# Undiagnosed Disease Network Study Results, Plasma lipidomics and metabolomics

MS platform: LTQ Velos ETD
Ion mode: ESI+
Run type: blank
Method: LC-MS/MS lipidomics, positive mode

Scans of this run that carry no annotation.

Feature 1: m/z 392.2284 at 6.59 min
<peaks>
* 99.0945 | 0.223
* 101.0650 | 0.079
* 109.1063 | 0.099
* 113.0291 | 0.189
* 115.1321 | 0.144
* 123.0817 | 0.149
* 141.1699 | 0.090
* 149.0321 | 0.093
* 157.1118 | 0.208
* 262.1645 | 0.116
* 279.1240 | 0.085
* 280.1310 | 0.097
* 304.1728 | 0.077
* 332.2697 | 0.135
* 333.1428 | 0.085
* 334.2049 | 0.099
* 341.2963 | 0.078
* 356.3840 | 0.110
* 357.2369 | 0.376
* 373.4097 | 0.157
* 374.3224 | 0.903
* 375.1750 | 1.000
</peaks>

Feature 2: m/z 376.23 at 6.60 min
<peaks>
* 97.0421 | 0.114
* 99.0436 | 0.385
* 101.0832 | 0.065
* 109.1363 | 0.056
* 111.0912 | 0.082
* 115.0197 | 0.053
* 123.0729 | 0.070
* 141.1167 | 0.052
* 157.0495 | 0.444
* 169.1382 | 0.086
* 171.1553 | 0.061
* 215.2393 | 0.048
* 229.1565 | 0.047
* 299.1693 | 0.078
* 301.2368 | 0.048
* 316.1838 | 0.059
* 318.1867 | 0.052
* 325.2289 | 0.050
* 341.1793 | 0.337
* 348.3517 | 0.056
* 358.3420 | 0.358
* 359.1797 | 1.000
</peaks>

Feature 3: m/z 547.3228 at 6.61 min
<peaks>
* 123.1530 | 0.027
* 303.2292 | 0.033
* 357.2403 | 0.031
* 361.2359 | 0.039
* 389.3137 | 0.031
* 403.3336 | 0.029
* 405.3582 | 0.028
* 416.7182 | 0.036
* 417.3419 | 0.127
* 433.3000 | 0.043
* 447.3861 | 0.049
* 459.2381 | 0.081
* 473.3300 | 0.038
* 485.4241 | 0.076
* 487.3012 | 0.189
* 489.3393 | 0.129
* 501.4599 | 0.052
* 503.5002 | 0.058
* 511.4422 | 0.080
* 512.3594 | 0.094
* 529.2932 | 1.000
* 530.3514 | 0.518
</peaks>

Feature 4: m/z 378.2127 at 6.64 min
<peaks>
* 99.0790 | 0.843
* 109.1299 | 0.180
* 115.1005 | 0.600
* 117.1382 | 0.101
* 123.1294 | 0.455
* 137.1559 | 0.146
* 139.1074 | 0.147
* 141.1231 | 0.532
* 142.1523 | 0.137
* 157.0695 | 0.268
* 159.1742 | 0.141
* 171.1614 | 0.209
* 248.1299 | 0.477
* 315.2832 | 0.103
* 318.1794 | 0.135
* 320.2964 | 0.104
* 332.3770 | 0.120
* 336.1696 | 0.120
* 342.2897 | 0.113
* 343.1841 | 0.244
* 360.2069 | 0.944
* 361.2539 | 1.000
</peaks>

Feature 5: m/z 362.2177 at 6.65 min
<peaks>
* 97.0993 | 0.154
* 99.1339 | 0.223
* 101.1169 | 0.101
* 109.1494 | 0.038
* 111.1393 | 0.076
* 113.0924 | 0.157
* 115.0622 | 0.072
* 125.0871 | 0.045
* 137.1178 | 0.042
* 141.1269 | 0.057
* 157.0021 | 0.185
* 215.1783 | 0.040
* 243.0977 | 0.043
* 266.2287 | 0.034
* 302.2635 | 0.103
* 303.2809 | 0.032
* 307.3161 | 0.039
* 327.2295 | 0.125
* 334.3292 | 0.056
* 344.3408 | 0.390
* 345.1521 | 1.000
* 345.9542 | 0.043
</peaks>

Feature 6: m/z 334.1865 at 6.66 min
<peaks>
* 99.0937 | 0.221
* 109.0771 | 0.223
* 111.1286 | 0.089
* 113.0650 | 0.239
* 115.1408 | 0.169
* 123.0819 | 0.149
* 139.1538 | 0.109
* 141.0715 | 0.162
* 149.1678 | 0.075
* 167.1686 | 0.252
* 169.1225 | 0.251
* 171.2173 | 0.216
* 204.1645 | 0.119
* 220.2129 | 0.079
* 221.1786 | 0.079
* 271.2189 | 0.159
* 274.2237 | 0.185
* 276.3140 | 0.138
* 288.2799 | 0.118
* 299.2145 | 0.180
* 316.2556 | 0.624
* 317.2419 | 1.000
</peaks>

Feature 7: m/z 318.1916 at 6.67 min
<peaks>
* 97.0823 | 0.101
* 99.0334 | 0.173
* 101.1163 | 0.055
* 109.0561 | 0.056
* 111.0267 | 0.038
* 113.0739 | 0.097
* 115.1459 | 0.079
* 123.0864 | 0.043
* 124.9995 | 0.035
* 127.1010 | 0.058
* 141.0952 | 0.029
* 143.1282 | 0.030
* 153.1190 | 0.028
* 157.0265 | 0.341
* 169.0159 | 0.087
* 183.1814 | 0.034
* 191.0572 | 0.027
* 241.1922 | 0.028
* 243.1486 | 0.064
* 283.1033 | 0.081
* 300.3322 | 0.132
* 301.1613 | 1.000
</peaks>

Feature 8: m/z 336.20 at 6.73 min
<peaks>
* 97.0891 | 0.086
* 101.0570 | 0.089
* 111.1051 | 0.061
* 115.1292 | 0.065
* 121.1515 | 0.047
* 123.0711 | 0.091
* 124.1381 | 0.049
* 131.1276 | 0.080
* 141.1590 | 0.048
* 157.1127 | 0.047
* 176.1267 | 0.052
* 209.2257 | 0.072
* 248.1305 | 0.089
* 276.2821 | 0.149
* 278.2477 | 0.137
* 285.2861 | 0.054
* 290.3397 | 0.059
* 292.1347 | 0.084
* 300.3332 | 0.121
* 301.1368 | 0.049
* 318.2505 | 1.000
* 319.1951 | 0.389
</peaks>

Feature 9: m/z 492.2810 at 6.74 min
<peaks>
* 113.1115 | 0.108
* 123.1142 | 0.195
* 139.1470 | 0.065
* 157.1621 | 0.143
* 169.1702 | 0.087
* 248.2227 | 0.075
* 345.2468 | 0.080
* 362.2338 | 0.291
* 402.8469 | 0.073
* 404.4117 | 0.093
* 415.3280 | 0.073
* 417.1868 | 0.065
* 431.7556 | 0.072
* 432.4052 | 0.197
* 434.3213 | 0.122
* 446.4210 | 0.083
* 456.3110 | 0.110
* 457.2589 | 0.243
* 473.4212 | 0.324
* 474.4389 | 1.000
* 475.2856 | 0.503
* 483.8118 | 0.204
</peaks>

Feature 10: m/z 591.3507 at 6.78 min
<peaks>
* 289.1278 | 0.043
* 347.2252 | 0.062
* 377.2313 | 0.061
* 391.3193 | 0.054
* 403.2153 | 0.067
* 447.3383 | 0.054
* 461.2440 | 0.230
* 477.3297 | 0.073
* 491.2711 | 0.101
* 503.4173 | 0.092
* 515.4791 | 0.087
* 517.4519 | 0.058
* 529.4700 | 0.084
* 531.2421 | 0.289
* 533.4216 | 0.172
* 545.5155 | 0.057
* 547.3453 | 0.070
* 555.5470 | 0.087
* 556.4383 | 0.087
* 573.3878 | 1.000
* 574.4060 | 0.830
* 582.2217 | 0.047
</peaks>

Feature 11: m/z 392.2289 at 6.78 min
<peaks>
* 95.0851 | 0.567
* 97.0647 | 0.695
* 99.0440 | 1.000
* 101.0598 | 0.587
* 109.0647 | 0.326
* 109.1015 | 0.439
* 111.0797 | 0.368
* 113.0599 | 0.976
* 115.0753 | 0.525
* 123.0802 | 0.385
* 123.1173 | 0.367
* 149.0234 | 0.495
* 157.0892 | 0.278
* 164.1071 | 0.373
* 203.0248 | 0.258
* 276.3040 | 0.262
* 281.8420 | 0.374
* 374.2665 | 0.255
* 374.3159 | 0.533
</peaks>

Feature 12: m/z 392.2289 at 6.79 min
<peaks>
* 97.0641 | 0.205
* 99.0857 | 0.210
* 101.1201 | 0.089
* 109.1335 | 0.127
* 113.1147 | 0.227
* 115.0990 | 0.120
* 123.1649 | 0.133
* 141.1289 | 0.100
* 149.0196 | 0.115
* 157.0232 | 0.221
* 167.1506 | 0.077
* 262.1817 | 0.075
* 280.2478 | 0.095
* 329.1618 | 0.118
* 332.3520 | 0.117
* 333.2955 | 0.076
* 334.3019 | 0.088
* 346.3830 | 0.106
* 357.2632 | 0.261
* 373.3416 | 0.159
* 374.3122 | 0.863
* 375.2081 | 1.000
</peaks>
